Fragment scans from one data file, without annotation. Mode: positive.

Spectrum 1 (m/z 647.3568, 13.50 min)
122.0952:18% | 123.1024:16% | 124.1113:100% | 136.1113:69% | 158.0930:19% | 208.1112:17% | 227.1205:17% | 238.1219:35% | 255.1494:33% | 319.1773:30% | 333.1895:13% | 351.2049:37% | 365.2185:35% | 379.2009:13% | 442.2843:27% | 474.3083:17% | 475.3125:15% | 587.3335:20% | 588.3339:28% | 613.3118:14% | 620.3666:14% | 629.3434:36%
